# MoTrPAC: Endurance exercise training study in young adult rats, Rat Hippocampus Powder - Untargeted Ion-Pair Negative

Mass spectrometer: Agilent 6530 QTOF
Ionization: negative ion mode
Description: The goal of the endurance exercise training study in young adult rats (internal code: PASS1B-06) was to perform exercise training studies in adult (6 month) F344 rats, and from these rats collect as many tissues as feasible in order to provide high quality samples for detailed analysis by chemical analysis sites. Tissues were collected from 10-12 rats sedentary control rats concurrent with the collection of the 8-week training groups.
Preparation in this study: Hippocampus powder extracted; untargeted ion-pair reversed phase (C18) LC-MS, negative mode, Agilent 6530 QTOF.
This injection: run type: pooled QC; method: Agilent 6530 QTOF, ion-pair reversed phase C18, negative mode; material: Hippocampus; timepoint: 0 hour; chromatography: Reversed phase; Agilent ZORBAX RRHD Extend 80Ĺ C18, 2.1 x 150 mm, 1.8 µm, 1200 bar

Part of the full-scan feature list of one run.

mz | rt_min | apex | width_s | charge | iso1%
857.018 | 1.01 | 6.5e3 | 4 | 1 | 31
1101.995 | 1.01 | 4.8e3 | 4 | 1 | 102
759.026 | 1.01 | 4.6e3 | 4 | - | -
1183.995 | 1.01 | 4.5e3 | 3 | - | -
1136.978 | 1.01 | 4.5e3 | 4 | 1 | 67
1054.977 | 1.01 | 4.2e3 | 4 | - | -
1150.966 | 1.01 | 4.0e3 | 4 | - | -
1120.995 | 1.01 | 4.0e3 | 3 | - | -
1070.959 | 1.01 | 3.2e3 | 4 | - | -
1046.983 | 1.01 | 3.0e3 | 4 | - | -
972.981 | 1.01 | 3.0e3 | 4 | - | -
1162.991 | 1.01 | 3.0e3 | 4 | - | -
1141.003 | 1.03 | 4.3e4 | 4 | 1 | 34
979.001 | 1.03 | 1.5e4 | 4 | - | -
1061.001 | 1.03 | 1.1e4 | 4 | - | -
627.003 | 1.03 | 6.1e3 | 5 | - | -
611.025 | 1.03 | 5.5e3 | 5 | - | -
1052.980 | 1.03 | 5.4e3 | 4 | - | -
706.957 | 1.03 | 4.3e3 | 5 | - | -
619.007 | 1.03 | 4.0e3 | 6 | - | -
1068.961 | 1.03 | 3.8e3 | 4 | - | -
545.001 | 1.03 | 3.7e3 | 5 | - | -
898.001 | 1.03 | 3.6e3 | 4 | - | -
1077.980 | 1.03 | 3.5e3 | 4 | - | -
1117.971 | 1.03 | 3.4e3 | 4 | - | -
1182.501 | 1.03 | 3.2e3 | 4 | - | -
732.998 | 1.04 | 1.9e4 | 4 | - | -
814.998 | 1.04 | 1.9e4 | 4 | - | -
650.997 | 1.04 | 1.7e4 | 4 | - | -
500.967 | 1.04 | 1.6e4 | 3 | - | -
568.995 | 1.04 | 1.1e4 | 4 | - | -
1148.987 | 1.04 | 6.1e3 | 4 | - | -
1066.987 | 1.04 | 6.0e3 | 4 | - | -
59.014 | 1.04 | 4.4e3 | 14 | - | -
653.084 | 1.08 | 3.0e3 | 8 | - | -
731.009 | 1.09 | 1.8e5 | 7 | 1 | 19
567.003 | 1.09 | 1.2e5 | 7 | 1 | 15
895.014 | 1.09 | 1.1e5 | 7 | 1 | 24
828.985 | 1.09 | 1.1e5 | 6 | 1 | 22
746.982 | 1.09 | 1.1e5 | 6 | 1 | 23
910.987 | 1.09 | 1.0e5 | 6 | 1 | 24
992.990 | 1.09 | 9.5e4 | 6 | 1 | 28
664.979 | 1.09 | 8.9e4 | 6 | 1 | 16
977.016 | 1.09 | 8.8e4 | 7 | 1 | 27
1074.992 | 1.09 | 7.2e4 | 6 | 1 | 31
1059.018 | 1.09 | 6.6e4 | 6 | 1 | 33
1156.995 | 1.09 | 5.4e4 | 6 | 1 | 38
1008.963 | 1.09 | 5.3e4 | 5 | 1 | 28
926.961 | 1.09 | 5.3e4 | 6 | 1 | 28
582.977 | 1.09 | 5.1e4 | 7 | 1 | 17
844.958 | 1.09 | 4.8e4 | 6 | 1 | 27
1141.021 | 1.09 | 4.6e4 | 6 | - | -
1090.966 | 1.09 | 4.6e4 | 5 | - | -
762.956 | 1.09 | 3.9e4 | 6 | 1 | 23
141.016 | 1.09 | 3.8e4 | 12 | - | -
1172.968 | 1.09 | 3.7e4 | 5 | 1 | 39
1024.938 | 1.09 | 2.0e4 | 5 | 1 | 31
1106.940 | 1.09 | 1.9e4 | 4 | - | -
942.935 | 1.09 | 1.8e4 | 5 | 1 | 28
1188.943 | 1.09 | 1.7e4 | 5 | - | -
860.932 | 1.09 | 1.5e4 | 5 | 1 | 26
1092.967 | 1.09 | 1.4e4 | 6 | 1 | 31
598.951 | 1.09 | 1.3e4 | 6 | 1 | 23
223.019 | 1.09 | 1.3e4 | 7 | - | -
1026.000 | 1.09 | 9.3e3 | 5 | 1 | 42
1197.996 | 1.09 | 9.2e3 | 6 | - | -
1108.002 | 1.09 | 8.9e3 | 5 | - | -
1115.993 | 1.09 | 8.5e3 | 6 | - | -
1164.982 | 1.09 | 8.3e3 | 6 | - | -
1033.991 | 1.09 | 7.5e3 | 5 | - | -
1149.006 | 1.09 | 7.0e3 | 6 | - | -
1123.978 | 1.09 | 7.0e3 | 10 | - | -
1082.981 | 1.09 | 6.7e3 | 6 | 2 | 78
1100.019 | 1.09 | 6.2e3 | 5 | - | -
1041.979 | 1.09 | 6.2e3 | 4 | 2 | 63
1122.914 | 1.09 | 6.0e3 | 4 | - | -
1040.911 | 1.09 | 5.4e3 | 7 | - | -
1157.497 | 1.09 | 5.3e3 | 6 | 1 | 50
1165.484 | 1.09 | 5.2e3 | 5 | - | -
1108.508 | 1.09 | 5.1e3 | 5 | 1 | 42
696.928 | 1.09 | 4.9e3 | 6 | - | -
681.957 | 1.09 | 4.9e3 | 6 | - | -
1026.506 | 1.09 | 4.8e3 | 5 | 2 | 83
1116.496 | 1.09 | 4.6e3 | 6 | - | -
1131.966 | 1.09 | 4.6e3 | 9 | 2 | 70
1190.511 | 1.09 | 4.6e3 | 6 | - | -
1075.496 | 1.09 | 4.6e3 | 5 | 1 | 70
943.999 | 1.09 | 4.5e3 | 5 | - | -
951.990 | 1.09 | 4.4e3 | 3 | 2 | 61
1000.979 | 1.09 | 4.3e3 | 6 | 1 | 78
1034.494 | 1.09 | 4.1e3 | 5 | 1 | 57
985.505 | 1.09 | 4.0e3 | 4 | 2 | 79
1100.521 | 1.09 | 3.9e3 | 5 | - | -
993.490 | 1.09 | 3.9e3 | 5 | - | -
959.980 | 1.09 | 3.9e3 | 4 | - | -
1180.957 | 1.09 | 3.9e3 | 8 | - | -
516.948 | 1.09 | 3.8e3 | 6 | - | -
1173.470 | 1.09 | 3.8e3 | 9 | - | -
1141.522 | 1.09 | 3.8e3 | 4 | - | -
1049.970 | 1.09 | 3.5e3 | 9 | - | -
1018.520 | 1.09 | 3.4e3 | 5 | - | -
1139.966 | 1.09 | 3.2e3 | 10 | - | -
1098.959 | 1.09 | 3.0e3 | 8 | - | -
649.006 | 1.11 | 1.5e5 | 7 | 1 | 18
813.011 | 1.11 | 1.3e5 | 7 | 1 | 24
305.022 | 1.11 | 4.2e4 | 7 | 1 | 11
402.998 | 1.11 | 2.5e4 | 7 | 1 | 12
682.952 | 1.11 | 7.5e3 | 6 | - | -
1067.005 | 1.11 | 7.4e3 | 6 | 2 | 72
1198.498 | 1.11 | 5.6e3 | 6 | - | -
817.092 | 1.11 | 4.0e3 | 5 | - | -
652.009 | 1.11 | 3.7e3 | 6 | - | -
1182.520 | 1.11 | 3.5e3 | 5 | - | -
876.907 | 1.11 | 3.3e3 | 5 | - | -
735.087 | 1.11 | 3.2e3 | 9 | - | -
780.930 | 1.11 | 3.2e3 | 5 | - | -
469.027 | 1.13 | 7.3e4 | 7 | 1 | 14
387.024 | 1.13 | 6.6e4 | 7 | 1 | 11
485.001 | 1.13 | 5.0e4 | 7 | 1 | 13
418.972 | 1.13 | 5.8e3 | 6 | - | -
715.035 | 1.14 | 1.4e5 | 7 | 1 | 20
633.032 | 1.14 | 1.3e5 | 7 | 1 | 19
551.030 | 1.14 | 1.2e5 | 7 | 1 | 15
797.037 | 1.14 | 9.7e4 | 7 | 1 | 22
879.039 | 1.14 | 6.8e4 | 7 | 1 | 28
961.042 | 1.14 | 5.3e4 | 7 | 1 | 27
1043.044 | 1.14 | 3.4e4 | 7 | 1 | 30
1125.045 | 1.14 | 2.2e4 | 7 | 1 | 30
1182.018 | 1.14 | 5.5e3 | 6 | - | -
1149.509 | 1.14 | 4.6e3 | 6 | - | -
1059.521 | 1.14 | 4.0e3 | 6 | - | -
1019.005 | 1.16 | 1.7e4 | 4 | - | -
1034.979 | 1.16 | 1.5e4 | 4 | 1 | 35
1116.984 | 1.16 | 1.4e4 | 4 | - | -
1101.009 | 1.16 | 1.4e4 | 4 | 1 | 37
1183.011 | 1.16 | 1.1e4 | 4 | - | -
1132.962 | 1.16 | 6.5e3 | 7 | - | -
898.015 | 1.16 | 4.4e3 | 7 | - | -
888.993 | 1.16 | 4.1e3 | 7 | - | -
724.992 | 1.16 | 3.8e3 | 7 | - | -
701.019 | 1.16 | 3.7e3 | 5 | - | -
619.017 | 1.16 | 3.7e3 | 4 | - | -
772.997 | 1.18 | 2.3e4 | 4 | - | -
854.999 | 1.18 | 2.1e4 | 4 | 1 | 25
690.995 | 1.18 | 2.1e4 | 4 | - | -
937.002 | 1.18 | 1.9e4 | 5 | 1 | 29
757.023 | 1.18 | 1.8e4 | 3 | 1 | 23
952.976 | 1.18 | 1.6e4 | 4 | 1 | 28
675.021 | 1.18 | 1.6e4 | 4 | - | -
839.025 | 1.18 | 1.6e4 | 4 | - | -
608.992 | 1.18 | 1.5e4 | 4 | - | -
870.973 | 1.18 | 1.5e4 | 4 | 1 | 22
593.018 | 1.18 | 1.4e4 | 4 | - | -
788.971 | 1.18 | 1.3e4 | 4 | 1 | 19
921.029 | 1.18 | 1.1e4 | 4 | 1 | 29
706.968 | 1.18 | 1.1e4 | 3 | - | -
1003.030 | 1.18 | 1.0e4 | 4 | - | -
511.016 | 1.18 | 9.8e3 | 4 | - | -
1050.955 | 1.18 | 9.4e3 | 4 | - | -
968.950 | 1.18 | 8.4e3 | 4 | - | -
886.947 | 1.18 | 7.1e3 | 4 | - | -
624.966 | 1.18 | 6.6e3 | 3 | - | -
1045.022 | 1.18 | 6.1e3 | 14 | - | -
970.991 | 1.18 | 5.7e3 | 7 | - | -
775.009 | 1.18 | 5.0e3 | 4 | - | -
709.014 | 1.18 | 4.7e3 | 7 | - | -
806.992 | 1.18 | 4.4e3 | 7 | 1 | 34
627.015 | 1.18 | 4.3e3 | 5 | - | -
677.037 | 1.18 | 4.2e3 | 4 | - | -
1070.973 | 1.18 | 3.8e3 | 5 | 1 | 52
1144.988 | 1.18 | 3.6e3 | 7 | - | -
1152.971 | 1.18 | 3.5e3 | 4 | 1 | 78
865.023 | 1.18 | 3.5e3 | 4 | - | -
824.967 | 1.18 | 3.3e3 | 4 | - | -
1176.972 | 1.18 | 3.3e3 | 12 | 1 | 102
972.988 | 1.18 | 3.2e3 | 4 | - | -
996.992 | 1.18 | 3.1e3 | 7 | - | -
579.061 | 1.18 | 3.1e3 | 3 | - | -
904.970 | 1.18 | 3.1e3 | 7 | - | -
1062.998 | 1.18 | 3.1e3 | 5 | - | -
573.221 | 1.23 | 4.1e3 | 4 | - | -
638.214 | 1.24 | 1.2e4 | 5 | 1 | 25
402.165 | 1.24 | 1.1e4 | 6 | 1 | 18
895.316 | 1.24 | 4.6e3 | 4 | 1 | 31
653.121 | 1.24 | 3.6e3 | 4 | - | -
214.049 | 1.24 | 3.2e3 | 7 | - | -
381.111 | 1.26 | 4.3e4 | 6 | 1 | 15
756.155 | 1.26 | 2.5e4 | 4 | 1 | 24
631.140 | 1.26 | 2.5e4 | 5 | 1 | 22
881.169 | 1.26 | 1.7e4 | 4 | 1 | 30
763.228 | 1.26 | 1.3e4 | 4 | 1 | 33
749.082 | 1.26 | 1.2e4 | 5 | 1 | 19
506.125 | 1.26 | 1.2e4 | 5 | 1 | 18
1006.183 | 1.26 | 1.0e4 | 4 | - | -
624.066 | 1.26 | 1.0e4 | 5 | - | -
888.243 | 1.26 | 9.7e3 | 4 | 1 | 31
1131.197 | 1.26 | 9.0e3 | 4 | 1 | 31
874.095 | 1.26 | 7.4e3 | 5 | 1 | 30
1013.257 | 1.26 | 7.0e3 | 4 | 1 | 36
999.111 | 1.26 | 5.6e3 | 4 | - | -
